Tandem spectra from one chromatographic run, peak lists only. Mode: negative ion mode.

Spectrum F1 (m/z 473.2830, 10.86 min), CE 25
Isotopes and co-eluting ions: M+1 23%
+ (≤ 5 %): 75.5381; 283.9269; 285.4034; 309.1235 | ++ (5–20 %): 97.4748; 97.4817 | ++++ (> 50 %): 473.2827

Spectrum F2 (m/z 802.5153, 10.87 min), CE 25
+ (≤ 5 %): 140.0108; 592.5680 | ++ (5–20 %): 89.0230; 101.0228; 119.0331; 480.3088; 593.5688; 594.5750; 756.6276 | +++ (20–50 %): 283.2641; 355.2646; 744.5548; 802.5076 | ++++ (> 50 %): 281.2485

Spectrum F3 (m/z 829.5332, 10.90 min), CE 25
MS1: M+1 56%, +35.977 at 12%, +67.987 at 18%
++ (5–20 %): 140.0102; 282.2520; 368.8888; 744.5510; 745.5515; 769.6213 | +++ (20–50 %): 283.2642; 829.5323 | ++++ (> 50 %): 281.2488

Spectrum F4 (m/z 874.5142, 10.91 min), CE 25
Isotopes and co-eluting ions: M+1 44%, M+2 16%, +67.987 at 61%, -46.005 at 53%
++ (5–20 %): 283.2639; 360.1248; 375.0187; 537.6779; 562.2484; 806.7620 | +++ (20–50 %): 112.9840; 281.2487; 298.0009; 411.2067; 564.2596 | ++++ (> 50 %): 874.5142

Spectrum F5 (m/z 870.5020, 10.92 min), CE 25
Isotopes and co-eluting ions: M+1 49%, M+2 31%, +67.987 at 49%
++ (5–20 %): 76.9701; 241.7862; 449.4273; 449.4922; 472.9768; 846.3445 | +++ (20–50 %): 102.9549; 283.2642 | ++++ (> 50 %): 281.2489; 744.5551; 802.5119

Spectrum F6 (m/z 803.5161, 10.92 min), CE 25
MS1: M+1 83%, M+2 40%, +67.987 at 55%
++ (5–20 %): 195.2208; 268.9393; 284.2709; 471.2948 | +++ (20–50 %): 283.2642; 745.5587 | ++++ (> 50 %): 281.2478; 282.2524; 803.5103

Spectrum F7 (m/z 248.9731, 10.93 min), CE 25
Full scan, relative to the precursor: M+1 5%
+ (≤ 5 %): 248.9197; 248.9303; 249.0156; 249.0264 | ++++ (> 50 %): 248.9731

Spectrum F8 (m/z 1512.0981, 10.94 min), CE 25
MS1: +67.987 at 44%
+ (≤ 5 %): 78.8260; 88.3182; 89.2609; 104.3956; 140.0121; 177.6883; 933.2303; 1264.0154 | ++ (5–20 %): 97.4753; 97.4821; 480.3109 | +++ (20–50 %): 283.2643; 744.5554 | ++++ (> 50 %): 281.2486

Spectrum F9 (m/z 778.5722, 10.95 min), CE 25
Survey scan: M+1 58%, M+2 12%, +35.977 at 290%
+ (≤ 5 %): 189.9318; 227.2679; 340.9626; 631.7661 | ++ (5–20 %): 301.2174; 329.2484; 333.2800; 436.2866; 718.5696 | +++ (20–50 %): 255.2333; 778.5815 | ++++ (> 50 %): 359.2954

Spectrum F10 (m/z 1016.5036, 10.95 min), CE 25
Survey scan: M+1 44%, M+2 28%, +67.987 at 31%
++ (5–20 %): 153.8424; 180.9711; 237.2252; 283.2650; 307.9785; 575.2631; 575.3369; 744.4372 | +++ (20–50 %): 812.5388 | ++++ (> 50 %): 112.9845; 281.2482; 744.5544

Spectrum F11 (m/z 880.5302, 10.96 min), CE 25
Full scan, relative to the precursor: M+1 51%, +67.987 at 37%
+ (≤ 5 %): 140.0110; 196.0385; 281.2166; 480.3114; 877.7719 | ++ (5–20 %): 112.9843; 812.5435 | +++ (20–50 %): 283.2642 | ++++ (> 50 %): 281.2487; 744.5552

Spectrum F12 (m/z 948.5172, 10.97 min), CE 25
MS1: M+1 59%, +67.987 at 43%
+ (≤ 5 %): 108.8477; 480.3167; 631.3512 | ++ (5–20 %): 812.5475 | +++ (20–50 %): 112.9843; 283.2650 | ++++ (> 50 %): 281.2488; 744.5566

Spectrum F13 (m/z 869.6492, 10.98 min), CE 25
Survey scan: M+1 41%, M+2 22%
++++ (> 50 %): 178.1972; 340.7522; 450.6514; 809.6185

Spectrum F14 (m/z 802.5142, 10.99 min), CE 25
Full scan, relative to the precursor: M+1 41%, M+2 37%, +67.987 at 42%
+ (≤ 5 %): 122.1292; 230.8097; 281.2800; 318.3576; 339.2092; 355.2639; 480.3107; 593.9451; 760.9905 | ++ (5–20 %): 744.5577 | +++ (20–50 %): 283.2643; 802.5114 | ++++ (> 50 %): 281.2487

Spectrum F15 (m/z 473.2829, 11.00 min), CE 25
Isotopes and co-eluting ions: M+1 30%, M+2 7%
+ (≤ 5 %): 82.8845; 400.1343; 415.2909 | ++++ (> 50 %): 473.2823

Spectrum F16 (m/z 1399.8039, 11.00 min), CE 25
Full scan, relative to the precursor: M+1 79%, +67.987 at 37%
++ (5–20 %): 136.9034 | +++ (20–50 %): 87.0067; 105.1387; 230.9946; 270.2401; 312.0711; 338.0691; 398.2608; 463.1896; 729.5048; 1165.9420 | ++++ (> 50 %): 290.0877; 1263.8226

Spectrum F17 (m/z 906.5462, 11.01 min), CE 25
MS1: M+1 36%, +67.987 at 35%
++ (5–20 %): 130.1430; 144.9867; 152.9948; 215.9461; 271.9159; 508.1394 | +++ (20–50 %): 575.3699; 575.4590 | ++++ (> 50 %): 281.2483; 309.2794; 770.5717

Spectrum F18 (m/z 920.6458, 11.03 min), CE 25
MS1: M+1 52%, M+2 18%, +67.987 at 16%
++ (5–20 %): 95.1152; 95.1222; 118.0243; 184.8437; 583.0045 | ++++ (> 50 %): 112.9843

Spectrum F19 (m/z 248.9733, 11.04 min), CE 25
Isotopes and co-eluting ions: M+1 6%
+ (≤ 5 %): 112.9844 | ++++ (> 50 %): 248.9732

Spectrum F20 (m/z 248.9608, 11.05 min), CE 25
++++ (> 50 %): 112.9844

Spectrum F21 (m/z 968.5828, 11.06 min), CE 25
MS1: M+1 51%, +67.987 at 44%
++ (5–20 %): 152.8397; 167.0060; 244.1030; 280.7328; 425.3377; 469.0597; 786.1999; 897.1573 | ++++ (> 50 %): 112.9843

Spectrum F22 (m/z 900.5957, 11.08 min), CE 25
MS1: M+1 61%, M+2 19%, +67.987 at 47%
+ (≤ 5 %): 80.0439; 135.8226; 159.9914; 201.8688 | ++++ (> 50 %): 112.9844

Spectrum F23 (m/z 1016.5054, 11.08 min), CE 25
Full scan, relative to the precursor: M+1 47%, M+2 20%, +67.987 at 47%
++ (5–20 %): 158.0530 | +++ (20–50 %): 725.8903 | ++++ (> 50 %): 112.9844; 281.2488; 744.5537

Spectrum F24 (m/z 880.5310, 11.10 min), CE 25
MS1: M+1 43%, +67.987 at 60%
+ (≤ 5 %): 230.8701; 513.1199; 653.9919; 812.5457 | ++ (5–20 %): 112.9842; 480.3090 | +++ (20–50 %): 283.2652 | ++++ (> 50 %): 281.2488; 744.5568

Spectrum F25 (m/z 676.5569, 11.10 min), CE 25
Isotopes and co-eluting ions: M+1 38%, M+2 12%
+++ (20–50 %): 147.9539; 202.1300 | ++++ (> 50 %): 230.1003; 241.2172; 288.2930; 298.1769; 298.2886; 560.5944

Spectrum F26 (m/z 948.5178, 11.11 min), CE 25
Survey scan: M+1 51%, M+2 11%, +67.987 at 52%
++ (5–20 %): 134.8920; 300.8215; 351.6895; 812.5480 | +++ (20–50 %): 112.9841; 283.2644 | ++++ (> 50 %): 281.2477; 744.5557

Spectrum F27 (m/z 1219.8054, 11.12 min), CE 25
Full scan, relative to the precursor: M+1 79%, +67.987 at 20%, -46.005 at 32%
+++ (20–50 %): 79.9445; 101.0229; 141.0741; 153.0530; 262.0933; 628.8708; 639.7402; 831.9026; 862.4627 | ++++ (> 50 %): 575.3635; 1173.7920

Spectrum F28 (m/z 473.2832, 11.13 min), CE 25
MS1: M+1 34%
+ (≤ 5 %): 111.1229 | ++ (5–20 %): 143.1830; 298.8786; 345.2355; 459.0472 | ++++ (> 50 %): 473.2823

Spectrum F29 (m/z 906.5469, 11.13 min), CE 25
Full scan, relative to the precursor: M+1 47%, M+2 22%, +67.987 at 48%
+++ (20–50 %): 204.1902; 309.2803; 392.6970; 462.2210 | ++++ (> 50 %): 281.2481; 307.2638; 770.5710

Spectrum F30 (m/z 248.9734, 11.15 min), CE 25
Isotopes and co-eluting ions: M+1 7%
+ (≤ 5 %): 112.9844 | ++++ (> 50 %): 248.9732

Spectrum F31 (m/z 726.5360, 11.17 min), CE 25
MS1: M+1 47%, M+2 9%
++ (5–20 %): 279.2338; 348.9228; 474.7122; 603.8587; 630.4454; 726.5394 | +++ (20–50 %): 100.9317; 281.2492 | ++++ (> 50 %): 115.9195; 158.9748

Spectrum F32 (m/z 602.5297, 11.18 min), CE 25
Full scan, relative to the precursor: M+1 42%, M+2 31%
+++ (20–50 %): 87.8728; 112.6296; 159.3864; 187.6492 | ++++ (> 50 %): 97.4788

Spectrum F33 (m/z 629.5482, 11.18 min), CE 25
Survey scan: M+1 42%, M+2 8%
++++ (> 50 %): 78.0668; 136.0540; 230.7986; 378.7650; 464.3102; 535.4387; 551.6718

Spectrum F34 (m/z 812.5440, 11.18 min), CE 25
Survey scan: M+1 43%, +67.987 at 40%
+ (≤ 5 %): 108.9924; 392.7020; 453.2856; 477.2130; 745.5731 | ++ (5–20 %): 480.3087 | +++ (20–50 %): 283.2647; 744.5529 | ++++ (> 50 %): 281.2486

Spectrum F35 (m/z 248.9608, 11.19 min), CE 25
++++ (> 50 %): 112.9843

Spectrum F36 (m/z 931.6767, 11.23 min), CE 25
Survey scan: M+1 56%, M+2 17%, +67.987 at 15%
++ (5–20 %): 79.0312; 89.0614; 140.0111; 251.0139; 546.3187; 575.3462; 782.0375; 892.3033 | +++ (20–50 %): 575.4251 | ++++ (> 50 %): 931.6733

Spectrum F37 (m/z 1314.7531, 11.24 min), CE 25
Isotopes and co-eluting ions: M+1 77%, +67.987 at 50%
++ (5–20 %): 87.0155; 89.0226; 101.0228; 132.8758; 143.0338; 161.0445; 179.0561; 221.0674; 512.2426 | +++ (20–50 %): 1132.7701 | ++++ (> 50 %): 112.9846

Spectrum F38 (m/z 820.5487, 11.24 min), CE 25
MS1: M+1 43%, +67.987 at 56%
+ (≤ 5 %): 99.9300; 102.8615; 119.9137; 183.9474; 504.8238 | ++ (5–20 %): 255.2327; 269.2484; 283.2632; 446.3032; 464.3125; 760.5925 | +++ (20–50 %): 752.5637 | ++++ (> 50 %): 305.2486

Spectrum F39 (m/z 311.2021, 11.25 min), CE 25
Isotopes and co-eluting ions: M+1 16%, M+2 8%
+ (≤ 5 %): 84.0830; 115.8658; 175.2180 | ++ (5–20 %): 149.0964 | ++++ (> 50 %): 174.9555; 311.2001

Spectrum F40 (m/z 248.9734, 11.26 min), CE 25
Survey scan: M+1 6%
+ (≤ 5 %): 112.9843 | ++++ (> 50 %): 248.9732

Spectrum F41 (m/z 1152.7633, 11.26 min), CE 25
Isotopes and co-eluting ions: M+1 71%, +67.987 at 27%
++ (5–20 %): 87.0069; 119.0336; 263.0779; 620.5982; 944.6961 | +++ (20–50 %): 89.0231; 101.0232; 113.0231; 143.0338; 161.0446; 221.0662; 782.6551 | ++++ (> 50 %): 179.0557; 1106.7545

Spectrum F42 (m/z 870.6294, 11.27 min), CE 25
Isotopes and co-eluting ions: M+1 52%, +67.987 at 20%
+ (≤ 5 %): 88.9372; 384.0635; 489.0810 | ++++ (> 50 %): 112.9843

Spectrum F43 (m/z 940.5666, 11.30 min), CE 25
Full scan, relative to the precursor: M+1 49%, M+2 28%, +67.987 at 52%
+ (≤ 5 %): 245.3083; 321.2042; 379.2930 | ++ (5–20 %): 230.0163; 265.9553; 318.1856; 446.3025; 464.3139; 507.0464; 872.5766 | +++ (20–50 %): 112.9841 | ++++ (> 50 %): 357.2799; 804.5920

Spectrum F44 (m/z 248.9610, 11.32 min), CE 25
++++ (> 50 %): 112.9844

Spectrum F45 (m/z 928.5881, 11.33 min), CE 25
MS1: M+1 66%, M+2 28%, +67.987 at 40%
+ (≤ 5 %): 88.9604 | ++ (5–20 %): 460.9275; 520.4955; 798.8359 | ++++ (> 50 %): 112.9844

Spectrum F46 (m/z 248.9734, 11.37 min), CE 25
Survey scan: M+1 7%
+ (≤ 5 %): 112.9843 | ++++ (> 50 %): 248.9732

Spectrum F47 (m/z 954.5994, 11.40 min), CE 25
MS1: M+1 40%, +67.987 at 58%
+ (≤ 5 %): 81.9214; 337.2855 | ++ (5–20 %): 100.9318; 115.9191; 158.9752 | ++++ (> 50 %): 112.9844

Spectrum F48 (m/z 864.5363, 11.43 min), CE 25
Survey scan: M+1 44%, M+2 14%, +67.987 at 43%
+ (≤ 5 %): 207.0506; 826.6910 | ++ (5–20 %): 80.9525; 260.7571; 333.2802; 436.2839; 464.3149; 544.2211; 796.5566 | ++++ (> 50 %): 281.2484; 309.2803; 728.5614

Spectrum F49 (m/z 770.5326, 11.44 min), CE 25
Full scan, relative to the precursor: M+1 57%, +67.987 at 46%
+ (≤ 5 %): 140.0108; 347.7539 | ++ (5–20 %): 255.2081; 281.2484; 283.2643; 309.2797; 446.3015; 464.3148; 575.4187 | +++ (20–50 %): 307.2646; 702.5439 | ++++ (> 50 %): 255.2329

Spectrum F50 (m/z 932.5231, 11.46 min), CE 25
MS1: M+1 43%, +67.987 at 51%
+ (≤ 5 %): 83.0982; 158.9762; 281.2198; 442.7149 | ++ (5–20 %): 80.9523; 115.9194; 333.2776; 404.0052; 464.3145; 796.5552 | +++ (20–50 %): 112.9845; 309.2797 | ++++ (> 50 %): 281.2487; 728.5604

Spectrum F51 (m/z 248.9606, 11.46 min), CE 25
++++ (> 50 %): 112.9844

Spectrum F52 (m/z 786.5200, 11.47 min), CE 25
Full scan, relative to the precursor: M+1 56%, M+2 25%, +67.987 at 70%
+ (≤ 5 %): 123.1556; 185.7787; 255.2320; 274.1383; 728.0300 | ++ (5–20 %): 102.0453; 309.2797; 464.3140 | +++ (20–50 %): 728.5645; 786.5120 | ++++ (> 50 %): 281.2486

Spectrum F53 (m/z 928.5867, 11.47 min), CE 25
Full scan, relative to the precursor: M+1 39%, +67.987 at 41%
++ (5–20 %): 115.9191; 158.9738; 259.9190; 575.3934; 575.4711 | ++++ (> 50 %): 112.9843

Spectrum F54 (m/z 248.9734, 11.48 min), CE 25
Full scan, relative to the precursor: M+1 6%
+ (≤ 5 %): 112.9844 | ++++ (> 50 %): 248.9731

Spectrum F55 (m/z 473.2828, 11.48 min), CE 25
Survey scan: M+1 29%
+ (≤ 5 %): 142.1229; 167.8072; 210.9334; 228.7893; 229.8048 | ++++ (> 50 %): 473.2823

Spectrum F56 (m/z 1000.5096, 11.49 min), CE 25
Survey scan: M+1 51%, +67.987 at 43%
++ (5–20 %): 188.2152; 369.1436; 469.0510; 538.1751; 570.8654; 610.2703; 769.1723 | +++ (20–50 %): 796.5494 | ++++ (> 50 %): 112.9844; 281.2485; 728.5601

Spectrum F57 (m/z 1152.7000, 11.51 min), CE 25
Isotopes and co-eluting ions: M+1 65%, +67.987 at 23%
+ (≤ 5 %): 89.0221; 101.0227 | ++ (5–20 %): 180.9730; 970.7148 | ++++ (> 50 %): 112.9844

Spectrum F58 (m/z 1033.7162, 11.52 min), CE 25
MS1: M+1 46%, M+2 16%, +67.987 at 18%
++++ (> 50 %): 361.2031; 414.7134; 602.7679; 625.7437; 788.7384; 940.6010

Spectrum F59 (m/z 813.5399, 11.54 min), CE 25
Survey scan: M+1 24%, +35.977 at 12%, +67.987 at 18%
++ (5–20 %): 104.1228; 274.1119; 282.2510; 299.0677; 306.9293; 309.2821; 403.9865; 728.5598; 763.0121 | +++ (20–50 %): 813.5383 | ++++ (> 50 %): 281.2487

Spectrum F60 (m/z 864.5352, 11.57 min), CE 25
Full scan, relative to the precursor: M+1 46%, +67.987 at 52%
+ (≤ 5 %): 80.9524; 112.9839; 281.2802; 309.2799; 357.2798; 446.3029; 486.4956; 486.6507; 606.6587; 681.7638 | ++ (5–20 %): 464.3157; 796.5513 | ++++ (> 50 %): 281.2487; 728.5607

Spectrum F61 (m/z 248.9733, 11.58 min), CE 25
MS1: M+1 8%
+ (≤ 5 %): 112.9844 | ++++ (> 50 %): 248.9731

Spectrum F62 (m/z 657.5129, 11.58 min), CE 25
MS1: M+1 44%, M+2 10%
++ (5–20 %): 90.0585; 117.0347; 143.0297; 235.0461; 281.1882; 367.2146; 406.8695; 459.7239 | ++++ (> 50 %): 255.2332

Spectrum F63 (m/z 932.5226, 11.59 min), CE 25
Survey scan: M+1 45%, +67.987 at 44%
++ (5–20 %): 80.9528; 109.9164; 119.9455; 202.9727; 309.2786; 461.0219; 464.3149; 796.5453; 824.6414 | +++ (20–50 %): 112.9844 | ++++ (> 50 %): 281.2490; 728.5595

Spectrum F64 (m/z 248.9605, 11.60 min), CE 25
++++ (> 50 %): 112.9844

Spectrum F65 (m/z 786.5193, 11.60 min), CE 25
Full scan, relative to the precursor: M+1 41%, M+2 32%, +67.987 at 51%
++ (5–20 %): 192.8683; 383.6850; 464.3146; 575.3745; 640.3539; 678.5841 | +++ (20–50 %): 575.4615; 728.5587; 786.5201 | ++++ (> 50 %): 281.2486

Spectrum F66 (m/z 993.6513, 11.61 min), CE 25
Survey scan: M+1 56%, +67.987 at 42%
+ (≤ 5 %): 83.9142; 109.1065; 156.1519; 189.8443 | ++ (5–20 %): 180.9726; 797.6526 | ++++ (> 50 %): 112.9843

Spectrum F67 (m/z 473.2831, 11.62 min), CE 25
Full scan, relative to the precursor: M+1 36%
+ (≤ 5 %): 86.9567; 296.0967; 340.7391; 446.4494 | ++++ (> 50 %): 473.2825

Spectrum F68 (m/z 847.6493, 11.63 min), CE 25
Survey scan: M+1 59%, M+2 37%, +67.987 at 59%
+ (≤ 5 %): 213.8785; 305.7939; 391.0833; 408.8689; 591.7846; 759.9894; 797.5131 | ++ (5–20 %): 78.9573; 281.2503; 591.9069; 797.8005 | +++ (20–50 %): 168.0420 | ++++ (> 50 %): 797.6528

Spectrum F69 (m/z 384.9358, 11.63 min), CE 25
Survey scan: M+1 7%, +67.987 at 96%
++ (5–20 %): 97.4785; 99.2119; 100.2344; 149.2579; 221.1569; 248.9593; 251.4639 | ++++ (> 50 %): 112.9843

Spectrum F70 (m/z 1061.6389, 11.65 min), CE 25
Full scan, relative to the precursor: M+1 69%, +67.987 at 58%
+ (≤ 5 %): 310.8994; 533.4503 | ++ (5–20 %): 180.9722; 248.9598 | ++++ (> 50 %): 112.9843

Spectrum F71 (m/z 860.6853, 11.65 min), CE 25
+ (≤ 5 %): 508.3331 | ++ (5–20 %): 88.9594; 168.0423; 169.0462; 227.2021; 281.2487; 617.9316; 798.6570 | +++ (20–50 %): 112.9844; 255.2325; 283.2638; 337.3119 | ++++ (> 50 %): 309.2801; 800.6356

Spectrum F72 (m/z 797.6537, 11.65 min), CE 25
+ (≤ 5 %): 153.8611; 243.3058; 389.8264; 465.3228; 708.2207 | ++ (5–20 %): 78.9570; 288.2927; 309.2796; 310.2839 | +++ (20–50 %): 168.0423; 281.2482; 282.2527; 729.5632 | ++++ (> 50 %): 797.6546

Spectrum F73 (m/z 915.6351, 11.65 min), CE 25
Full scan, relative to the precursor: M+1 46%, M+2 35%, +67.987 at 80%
++ (5–20 %): 99.0777; 439.5271; 678.9272; 797.6528 | ++++ (> 50 %): 102.9555

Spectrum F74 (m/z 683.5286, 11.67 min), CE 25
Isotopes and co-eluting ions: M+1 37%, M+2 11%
++++ (> 50 %): 255.2336; 271.9771; 281.2492; 577.6951

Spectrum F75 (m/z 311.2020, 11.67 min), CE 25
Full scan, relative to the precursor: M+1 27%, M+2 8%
+ (≤ 5 %): 85.9664 | ++ (5–20 %): 149.0967; 185.1106; 301.0358 | +++ (20–50 %): 174.9556 | ++++ (> 50 %): 311.1994

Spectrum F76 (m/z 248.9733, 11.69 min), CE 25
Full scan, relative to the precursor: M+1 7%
+ (≤ 5 %): 112.9844 | ++++ (> 50 %): 248.9732

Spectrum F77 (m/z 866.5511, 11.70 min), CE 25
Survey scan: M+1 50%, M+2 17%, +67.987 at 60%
+ (≤ 5 %): 106.9479; 475.3197; 488.1700; 544.2731 | ++ (5–20 %): 112.9843; 152.9952; 205.9843; 309.2796; 339.3264; 466.3320; 602.3401; 798.5566 | ++++ (> 50 %): 281.2488; 730.5753

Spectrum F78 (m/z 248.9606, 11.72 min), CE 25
++++ (> 50 %): 112.9843

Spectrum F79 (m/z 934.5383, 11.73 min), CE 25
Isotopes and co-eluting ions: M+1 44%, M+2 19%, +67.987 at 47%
++ (5–20 %): 131.1102; 182.8208; 207.7737; 282.0704; 288.7435; 431.6978; 475.3169; 491.0297; 887.9051 | +++ (20–50 %): 112.9840; 798.5594 | ++++ (> 50 %): 281.2483; 730.5766; 866.5885

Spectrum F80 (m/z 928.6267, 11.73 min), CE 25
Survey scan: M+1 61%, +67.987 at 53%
+ (≤ 5 %): 110.9775; 251.9639; 498.1440 | ++ (5–20 %): 860.5313 | ++++ (> 50 %): 112.9843

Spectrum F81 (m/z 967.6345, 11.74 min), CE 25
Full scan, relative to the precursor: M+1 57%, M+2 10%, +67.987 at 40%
++ (5–20 %): 94.0962; 146.0426; 575.3958; 575.4873; 701.8703 | ++++ (> 50 %): 112.9843

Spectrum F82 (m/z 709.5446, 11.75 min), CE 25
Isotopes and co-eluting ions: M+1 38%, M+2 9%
++++ (> 50 %): 124.9671; 250.7775; 281.2482; 376.1290; 644.4282

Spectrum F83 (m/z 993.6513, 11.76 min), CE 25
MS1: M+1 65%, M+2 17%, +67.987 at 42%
+ (≤ 5 %): 138.0175; 248.2356 | ++ (5–20 %): 180.9727; 373.9223; 530.3669; 622.7112; 797.6513 | ++++ (> 50 %): 112.9844

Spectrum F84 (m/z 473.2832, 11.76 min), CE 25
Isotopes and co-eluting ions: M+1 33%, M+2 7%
+ (≤ 5 %): 114.9790; 184.9646 | ++ (5–20 %): 159.0823; 308.3731; 386.0032; 400.2479 | ++++ (> 50 %): 473.2821

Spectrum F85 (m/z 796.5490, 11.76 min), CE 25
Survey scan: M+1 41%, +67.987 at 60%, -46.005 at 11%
++ (5–20 %): 125.9962; 305.2486; 309.2796; 372.8721; 464.3187; 471.4370; 523.4822 | +++ (20–50 %): 728.5563 | ++++ (> 50 %): 281.2490

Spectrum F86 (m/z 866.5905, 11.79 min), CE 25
++ (5–20 %): 101.9636; 112.9840; 466.3368; 510.7134; 589.0559; 602.3420; 798.5485 | +++ (20–50 %): 152.9946; 309.2801; 339.3260; 475.3173 | ++++ (> 50 %): 281.2480; 730.5745; 866.5822

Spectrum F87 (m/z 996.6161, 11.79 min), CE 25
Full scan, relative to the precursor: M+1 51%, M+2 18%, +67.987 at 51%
++ (5–20 %): 180.9730; 258.8064; 333.0715; 575.5110; 771.5209; 831.8615 | +++ (20–50 %): 575.4143 | ++++ (> 50 %): 112.9843

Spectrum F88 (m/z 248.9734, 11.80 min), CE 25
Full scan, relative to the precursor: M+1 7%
+ (≤ 5 %): 112.9844 | ++++ (> 50 %): 248.9732

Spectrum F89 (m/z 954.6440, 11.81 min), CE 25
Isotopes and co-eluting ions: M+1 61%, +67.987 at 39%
++ (5–20 %): 250.1380; 273.2942; 330.9690; 359.3479; 380.2535; 402.9148; 467.4075; 475.9733 | ++++ (> 50 %): 112.9844

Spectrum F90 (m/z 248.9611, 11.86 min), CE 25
++++ (> 50 %): 112.9844

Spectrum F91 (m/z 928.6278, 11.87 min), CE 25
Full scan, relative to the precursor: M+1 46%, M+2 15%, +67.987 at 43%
++ (5–20 %): 94.1109; 111.8644; 310.8121; 373.7951; 575.4337; 575.5200; 733.9139 | ++++ (> 50 %): 112.9843

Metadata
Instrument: Thermo Q Exactive Orbitrap
Study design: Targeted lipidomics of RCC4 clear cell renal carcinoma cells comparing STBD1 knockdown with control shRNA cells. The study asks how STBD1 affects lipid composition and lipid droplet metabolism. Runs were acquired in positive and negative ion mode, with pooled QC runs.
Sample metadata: run type: pooled QC; method: negative ion mode; material: Renal cancer cells (RCC4); sample source: Renal cancer cells (RCC4) Factor Value[Ion
Project: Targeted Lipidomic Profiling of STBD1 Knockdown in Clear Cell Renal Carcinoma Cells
